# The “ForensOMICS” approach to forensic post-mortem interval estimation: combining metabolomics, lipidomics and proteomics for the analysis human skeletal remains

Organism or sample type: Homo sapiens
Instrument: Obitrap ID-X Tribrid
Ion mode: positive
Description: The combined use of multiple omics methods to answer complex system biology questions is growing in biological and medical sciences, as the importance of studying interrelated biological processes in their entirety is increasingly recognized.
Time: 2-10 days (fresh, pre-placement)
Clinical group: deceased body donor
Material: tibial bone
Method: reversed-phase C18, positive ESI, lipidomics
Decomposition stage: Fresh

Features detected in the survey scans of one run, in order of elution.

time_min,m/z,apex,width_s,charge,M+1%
1.55,615.4859,7.6e5,11,-,-
1.55,948.7170,7.3e5,4,-,-
1.55,538.3444,6.9e5,5,-,-
1.55,1168.8488,5.9e5,7,1,97
1.55,1124.8202,5.5e5,6,-,-
1.55,645.4967,5.2e5,5,-,-
1.55,992.7436,4.8e5,2,1,60
1.55,1080.7934,4.8e5,7,-,-
1.55,794.9168,4.8e5,5,-,-
1.55,742.9020,4.7e5,5,-,-
1.55,1096.7902,4.4e5,6,-,-
1.55,791.5922,4.1e5,3,-,-
1.55,1140.8146,4.0e5,5,-,-
1.55,964.7136,3.7e5,6,-,-
1.55,449.6239,3.3e5,5,-,-
1.55,826.4295,3.3e5,6,-,-
1.55,658.4749,2.9e5,10,-,-
1.55,951.4900,2.7e5,5,-,-
1.57,555.3526,1.1e6,5,2,62
1.57,533.3404,8.0e5,8,-,-
1.57,919.4614,5.0e5,5,-,-
1.57,960.4905,4.4e5,6,-,-
1.57,1003.5058,4.1e5,3,-,-
1.57,798.9015,3.2e5,3,-,-
1.57,659.3570,2.9e5,4,-,-
1.57,489.3144,6.6e5,6,-,-
1.57,630.3461,6.5e5,6,-,-
1.57,678.8721,4.7e5,5,2,87
1.57,685.3864,3.2e5,5,-,-
1.57,425.3669,2.9e5,7,-,-
1.57,985.5148,2.9e5,5,-,-
1.58,511.3269,7.0e5,5,-,-
1.58,753.3878,4.5e5,5,-,-
1.58,963.5073,3.5e5,7,-,-
1.58,517.7898,3.1e5,5,-,-
1.58,482.3691,2.8e5,4,-,-
1.58,849.4618,2.6e5,5,-,-
1.59,938.4777,4.0e5,4,-,-
1.59,847.4266,3.4e5,7,-,-
1.60,599.3790,1.3e6,6,-,-
1.60,577.3659,1.0e6,6,2,61
1.60,805.4197,6.6e5,3,-,-
1.60,467.3005,6.3e5,6,-,-
1.60,630.8469,5.3e5,4,-,-
1.60,679.3421,4.3e5,4,-,-
1.60,793.4243,4.3e5,3,-,-
1.60,848.4262,3.8e5,5,-,-
1.60,495.7955,3.8e5,4,-,-
1.61,740.4629,1.3e6,3,-,-
1.61,784.4863,1.0e6,2,-,-
1.61,828.5144,8.4e5,4,-,-
1.61,690.3601,6.1e5,4,-,-
1.61,916.5655,6.0e5,3,-,-
1.61,672.4888,5.7e5,15,-,-
1.61,696.3682,5.3e5,3,-,-
1.61,720.3681,5.3e5,6,-,-
1.61,1125.8257,5.3e5,10,-,-
1.61,652.3447,5.1e5,6,-,-
1.61,623.3148,4.9e5,5,-,-
1.61,746.3826,4.8e5,6,-,-
1.61,593.3066,4.6e5,5,-,-
1.61,637.3293,4.6e5,4,-,-
1.61,629.3367,4.2e5,7,-,-
1.61,710.3824,4.1e5,6,-,-
1.61,423.2751,4.1e5,4,-,-
1.61,1052.5301,3.8e5,4,-,-
1.61,571.3561,3.8e5,7,-,-
1.61,719.3761,3.7e5,6,-,-
1.61,748.3971,3.6e5,4,-,-
1.61,533.8415,3.5e5,5,-,-
1.62,388.1818,1.0e6,3,-,-
1.62,722.3817,6.9e5,5,-,-
1.62,360.1503,6.2e5,3,-,-
1.62,663.3461,6.0e5,6,-,-
1.62,807.4345,5.5e5,4,-,-
1.62,651.3462,5.3e5,6,-,-
1.62,808.4351,4.8e5,2,-,-
1.62,554.2937,4.7e5,3,-,-
1.62,538.2991,4.6e5,4,-,-
1.62,778.4215,4.6e5,8,-,-
1.62,749.3964,4.3e5,3,-,-
1.62,763.4104,4.1e5,7,-,-
1.62,489.8156,3.5e5,4,-,-
1.62,694.3494,3.4e5,3,-,-
1.62,592.3088,3.3e5,5,-,-
1.62,801.4341,3.1e5,4,-,-
1.62,540.2774,3.0e5,5,-,-
1.62,609.2990,2.9e5,4,-,-
1.62,619.3202,2.5e5,4,-,-
1.63,467.2613,6.7e5,6,-,-
1.63,595.3212,5.6e5,6,-,-
1.63,469.2408,5.0e5,4,-,-
1.63,401.2626,4.5e5,4,-,-
1.63,609.3380,4.4e5,5,-,-
1.63,453.2458,4.3e5,6,-,-
1.63,608.3399,4.2e5,7,-,-
1.63,552.2773,4.0e5,4,-,-
1.63,550.2982,3.9e5,6,-,-
1.63,694.3893,3.8e5,6,-,-
1.63,511.2503,3.7e5,4,-,-
1.63,425.2510,3.3e5,7,-,-
1.63,791.4012,3.3e5,7,-,-
1.63,665.3282,2.7e5,3,-,-
1.63,428.2139,2.6e5,3,-,-
1.64,565.3616,8.6e5,6,-,-
1.64,692.3719,6.3e5,4,-,-
1.64,495.2559,5.6e5,6,-,-
1.64,441.2456,5.2e5,4,-,-
1.64,680.3723,5.2e5,4,-,-
1.64,657.3675,5.2e5,6,-,-
1.64,527.3297,4.9e5,7,-,-
1.64,481.2412,4.4e5,7,-,-
1.64,522.3033,4.2e5,6,-,-
1.64,398.2033,4.0e5,4,-,-
1.64,637.3666,3.4e5,5,-,-
1.64,625.3315,3.4e5,3,-,-
1.64,775.4076,3.3e5,6,-,-
1.64,617.2990,3.1e5,9,-,-
1.64,666.3582,3.1e5,3,-,-
1.64,574.2961,2.9e5,9,-,-
1.64,467.2259,2.7e5,5,-,-
1.65,505.3165,8.6e5,7,-,-
1.65,483.3040,6.9e5,7,2,74
1.65,645.3365,6.6e5,6,-,-
1.65,616.4571,6.5e5,3,-,-
1.65,421.1693,6.3e5,4,-,-
1.65,744.3664,5.7e5,5,-,-
1.65,511.1633,5.3e5,5,-,-
1.65,552.3136,5.2e5,3,-,-
1.65,548.2810,5.0e5,2,-,-
1.65,461.2126,4.9e5,3,-,-
1.65,562.2964,4.7e5,5,-,-
1.65,607.3185,4.7e5,4,-,-
1.65,509.2712,4.6e5,3,-,-
1.65,524.2835,4.5e5,6,-,-
1.65,462.1960,4.5e5,4,-,-
1.65,623.3500,4.5e5,5,-,-
1.65,702.3535,4.5e5,3,-,-
1.65,743.3876,4.3e5,3,-,-
1.65,566.2932,4.2e5,5,-,-
1.65,846.4485,4.2e5,5,-,-
1.65,505.2389,4.2e5,5,-,-
1.65,631.3526,4.1e5,6,-,-
1.65,489.2071,3.9e5,3,-,-
1.65,532.2838,3.9e5,3,-,-
1.65,564.3142,3.8e5,5,-,-
1.65,535.2854,3.8e5,5,-,-
1.65,588.2752,3.5e5,4,-,-
1.65,546.2654,3.4e5,6,-,-
1.65,678.3605,3.4e5,4,-,-
1.65,380.1921,3.2e5,5,-,-
1.65,661.3643,3.2e5,3,-,-
1.65,422.2024,3.2e5,5,-,-
1.65,602.3271,3.1e5,7,-,-
1.65,410.2396,3.0e5,7,-,-
1.65,756.4016,2.9e5,5,-,-
1.65,775.4461,2.9e5,4,-,-
1.65,576.2756,2.8e5,3,-,-
1.65,357.1769,2.4e5,3,-,-
1.65,449.2141,2.4e5,4,-,-
1.66,447.2330,8.1e5,5,-,-
1.66,392.1911,6.4e5,4,-,-
1.66,714.3548,5.8e5,4,-,-
1.66,560.2805,5.2e5,3,-,-
1.66,455.2613,5.0e5,5,-,-
1.66,531.2538,4.4e5,4,-,-
1.66,519.2540,3.8e5,5,-,-
1.66,732.3678,3.7e5,4,-,-
1.66,604.3083,3.6e5,4,-,-
1.66,410.2035,3.4e5,7,-,-
1.66,673.3296,3.4e5,3,-,-
1.66,497.2716,3.3e5,5,-,-
1.66,547.2482,3.3e5,4,-,-
1.66,578.3309,3.2e5,4,-,-
1.66,813.4222,3.2e5,3,-,-
1.66,454.2292,2.7e5,3,-,-
1.66,537.2660,2.6e5,3,-,-
1.66,479.2607,2.4e5,5,-,-
1.67,453.2100,1.3e6,3,-,-
1.67,371.2280,1.3e6,5,-,-
1.67,409.1837,1.3e6,3,-,-
1.67,376.1958,1.2e6,5,-,-
1.67,489.2434,1.0e6,5,-,-
1.67,443.3344,9.9e5,5,-,-
1.67,531.3863,8.2e5,6,-,-
1.67,517.2382,7.5e5,5,-,-
1.67,477.2436,7.3e5,5,-,-
1.67,541.2615,7.1e5,6,-,-
1.67,382.2089,6.9e5,5,-,-
1.67,419.1900,6.8e5,5,-,-
1.67,860.5192,6.6e5,5,-,-
1.67,542.2674,6.5e5,5,-,-
1.67,446.2008,6.4e5,5,-,-
1.67,378.2115,6.3e5,3,-,-
1.67,586.2953,6.2e5,3,-,-
1.67,415.2536,6.2e5,5,-,-
1.67,460.2169,6.1e5,4,-,-
1.67,418.2066,6.1e5,5,-,-
1.67,517.2748,6.1e5,5,-,-
1.67,619.4392,6.0e5,6,-,-
1.67,367.1976,6.0e5,5,-,-
1.67,361.1846,5.8e5,5,-,-
1.67,397.2080,5.8e5,6,-,-
1.67,475.2275,5.8e5,4,-,-
1.67,399.3083,5.7e5,7,-,-
1.67,461.2906,5.5e5,6,-,-
1.67,439.2776,5.5e5,5,-,-
1.67,396.2241,5.5e5,6,-,-
1.67,503.2600,5.5e5,6,-,-
1.67,453.2820,5.5e5,6,-,-
1.67,434.2010,5.4e5,5,-,-
1.67,461.7931,5.4e5,3,-,-
1.67,416.2857,5.1e5,5,-,-
1.67,389.1806,5.0e5,5,-,-
1.67,440.2134,5.0e5,4,-,-
1.67,405.1746,4.9e5,3,-,-
1.67,434.2377,4.9e5,4,-,-
1.67,492.2439,4.9e5,3,-,-
1.67,406.2065,4.8e5,5,-,-
1.67,544.2844,4.7e5,5,-,-
1.67,460.3115,4.6e5,3,-,-
1.67,452.2502,4.6e5,5,-,-
1.67,429.3188,4.6e5,6,-,-
1.67,354.2136,4.5e5,6,-,-
1.67,572.2796,4.5e5,5,-,-
1.67,361.1481,4.5e5,2,-,-
1.67,370.2087,4.2e5,5,-,-
1.67,465.2453,4.2e5,5,-,-
1.67,379.1958,4.2e5,5,-,-
1.67,733.4523,4.2e5,3,-,-
1.67,601.3073,4.2e5,2,-,-
1.67,633.3347,4.2e5,5,-,-
1.67,773.4718,4.1e5,5,-,-
1.67,700.3746,4.1e5,5,-,-
1.67,449.2490,4.1e5,4,-,-
1.67,491.2231,4.0e5,4,-,-
1.67,420.1858,4.0e5,3,-,-
1.67,384.2241,3.9e5,8,-,-
1.67,448.2173,3.8e5,6,-,-
1.67,436.2178,3.7e5,5,-,-
1.67,368.1929,3.7e5,5,-,-
1.67,659.3487,3.6e5,5,-,-
1.67,659.3134,3.6e5,5,-,-
1.67,420.2222,3.6e5,6,-,-
1.67,390.2118,3.5e5,4,-,-
1.67,628.3057,3.5e5,6,-,-
1.67,462.2328,3.5e5,7,-,-
1.67,521.2707,3.5e5,5,-,-
1.67,590.2919,3.4e5,3,-,-
1.67,408.2230,3.4e5,5,-,-
1.67,466.2292,3.4e5,4,-,-
1.67,580.3089,3.3e5,7,-,-
1.67,590.3288,3.3e5,6,-,-
1.67,546.3009,3.3e5,6,-,-
1.67,687.3436,3.3e5,7,-,-
1.67,588.3117,3.2e5,3,-,-
1.67,511.2867,3.2e5,5,-,-
1.67,643.3164,3.1e5,3,-,-
1.67,592.3448,3.0e5,6,-,-
1.67,563.4022,2.9e5,6,-,-
1.67,450.2337,2.8e5,7,-,-
1.67,523.2868,2.7e5,6,-,-
1.67,545.2688,2.7e5,3,-,-
1.67,417.1748,2.6e5,4,-,-
1.68,424.2193,5.2e5,7,-,-
1.68,404.1908,4.7e5,5,-,-
1.68,711.4404,4.3e5,7,2,126
1.68,383.1927,4.1e5,8,-,-
1.68,374.1802,3.8e5,5,-,-
1.68,417.2644,3.7e5,3,-,-
1.68,489.2799,3.5e5,6,-,-
1.68,491.2595,3.4e5,5,-,-
1.68,370.2451,3.1e5,5,-,-
1.68,464.2110,2.7e5,4,-,-
1.68,493.2764,2.6e5,5,-,-
1.69,475.2642,6.7e5,6,-,-
1.69,412.2191,5.5e5,6,-,-
1.69,505.8180,4.6e5,6,-,-
1.69,446.2958,3.5e5,3,-,-
1.69,533.2693,3.5e5,5,-,-
1.69,395.1917,3.5e5,6,-,-
1.69,570.2997,3.4e5,3,-,-
1.69,386.2395,2.7e5,6,-,-
1.69,453.3435,2.7e5,7,-,-
1.70,728.4417,1.3e6,3,1,39
1.70,772.4677,1.2e6,5,-,-
1.70,640.3891,1.1e6,3,1,25
1.70,684.4156,1.0e6,6,1,57
1.70,487.3604,8.9e5,7,-,-
1.70,575.4124,7.9e5,6,-,-
1.70,816.4934,7.7e5,5,1,43
1.70,904.5458,5.8e5,6,-,-
1.70,707.4908,5.6e5,6,-,-
1.70,404.2272,5.2e5,4,-,-
1.70,473.3449,5.1e5,6,-,-
1.70,517.3709,5.1e5,5,-,-
1.70,377.2164,4.8e5,6,-,-
1.70,605.4232,4.7e5,6,-,-
1.70,432.2617,4.6e5,6,-,-
1.70,476.2882,4.6e5,6,-,-
1.70,392.2278,4.5e5,6,-,-
1.70,437.2175,4.2e5,2,-,-
1.70,755.4626,4.1e5,8,2,111
1.70,363.2004,4.1e5,6,-,-
1.70,630.3211,4.0e5,5,-,-
1.70,372.2599,3.9e5,5,-,-
1.70,505.2751,3.7e5,6,-,-
1.70,495.2924,3.7e5,8,-,-
1.70,393.1918,3.5e5,5,-,-
1.70,353.1817,3.5e5,6,-,-
1.70,358.2438,3.3e5,4,-,-
1.71,689.4261,7.3e5,6,2,111
1.71,377.1799,5.7e5,5,-,-
1.71,355.1975,4.6e5,9,-,-
1.71,473.2489,3.6e5,6,-,-
1.71,405.2112,3.3e5,7,-,-
1.71,383.2291,3.2e5,7,-,-
1.71,375.2011,3.1e5,6,-,-
1.71,426.2348,2.6e5,5,-,-
1.71,552.3378,4.1e5,6,-,-
1.72,536.3377,5.8e5,7,-,-
1.72,355.2339,2.8e5,7,-,-
1.72,398.2402,2.4e5,6,-,-
1.73,623.8883,1.1e6,6,1,21
1.73,460.7832,3.6e5,5,-,-
1.73,508.3114,3.2e5,6,-,-
1.73,1117.5874,2.4e5,2,-,-
1.74,1052.6337,1.4e6,5,1,67
1.74,1097.6634,7.4e5,4,-,-
1.74,985.5119,5.6e5,4,-,-
1.74,1029.5372,4.8e5,5,-,-
1.74,398.2753,4.5e5,7,-,-
1.74,442.3012,3.9e5,6,-,-
1.74,881.4852,2.9e5,5,-,-
1.74,925.5135,2.6e5,4,-,-
1.74,486.3274,2.4e5,7,-,-
1.75,741.4574,7.1e5,7,-,-
1.76,469.7973,1.4e6,6,2,42
1.76,763.4705,5.8e5,6,2,79
1.76,785.4834,3.3e5,6,2,68
1.76,354.2486,2.9e5,5,-,-
1.76,568.4010,2.5e5,12,-,-
1.78,607.4293,6.0e5,3,-,-
1.78,430.9138,2.4e5,9,-,-
1.79,697.4312,1.4e6,7,2,94
1.79,719.4442,1.1e6,6,2,95
1.79,809.4073,7.5e5,6,-,-
1.79,853.4329,7.0e5,5,1,56
1.79,741.9592,6.8e5,6,2,45
1.79,897.4587,6.0e5,4,-,-
1.79,766.3847,3.0e5,5,-,-
1.80,387.1806,3.6e5,6,-,-
1.80,519.0425,3.6e5,6,-,-
1.80,438.7695,3.6e5,6,-,-
1.80,638.9724,3.2e5,5,-,-
1.80,651.4549,2.5e5,13,-,-
1.81,633.3031,3.0e5,5,-,-
1.81,793.4878,2.6e5,8,2,95
1.82,765.3812,7.3e5,5,-,-
1.82,790.4842,7.0e5,6,1,19
1.82,1045.5469,4.7e5,6,1,56
1.82,677.3293,4.6e5,5,-,-
1.82,1089.5737,3.9e5,4,1,64
1.83,1112.6702,1.3e6,7,1,71
1.83,1156.6960,1.1e6,5,1,67
1.83,721.3553,6.0e5,5,-,-
1.83,1026.6252,5.8e5,8,-,-
1.83,569.3508,4.9e5,8,-,-
1.83,1001.5212,4.1e5,6,-,-
1.83,810.4109,3.1e5,7,-,-
1.83,1133.5984,2.9e5,7,1,73
1.83,632.8964,2.4e5,8,-,-
1.84,771.4755,3.8e5,7,-,-
1.84,353.2301,3.2e5,5,-,-
1.84,583.0753,3.0e5,4,-,-
1.84,676.9229,2.5e5,6,-,-
1.86,749.4620,5.1e5,9,2,79
1.86,432.2381,4.1e5,6,1,35
1.86,522.8316,3.7e5,6,-,-
1.86,524.3743,3.1e5,9,-,-
1.86,500.8186,2.7e5,5,-,-
1.86,635.4128,2.7e5,5,-,-
1.87,524.3216,1.1e6,7,1,27
1.87,705.4364,1.0e6,6,1,32
1.87,727.4493,6.6e5,8,2,88
1.87,957.4954,4.7e5,7,1,72
1.87,913.4692,4.5e5,6,1,50
1.87,869.4430,4.0e5,5,-,-
1.87,1002.5249,2.8e5,5,1,54
1.87,549.0615,2.5e5,9,-,-
1.90,683.4231,1.3e6,8,2,75
1.90,477.3009,1.3e6,5,2,56
1.90,705.9379,7.4e5,8,2,46
1.90,409.2565,2.6e5,8,-,-
1.91,480.2956,4.6e5,6,-,-
1.91,437.3737,3.6e5,6,-,-
1.91,436.2695,2.4e5,6,-,-
1.92,618.3870,7.9e5,6,-,-
1.92,357.1471,4.2e5,4,-,-
1.92,367.2695,2.6e5,17,-,-
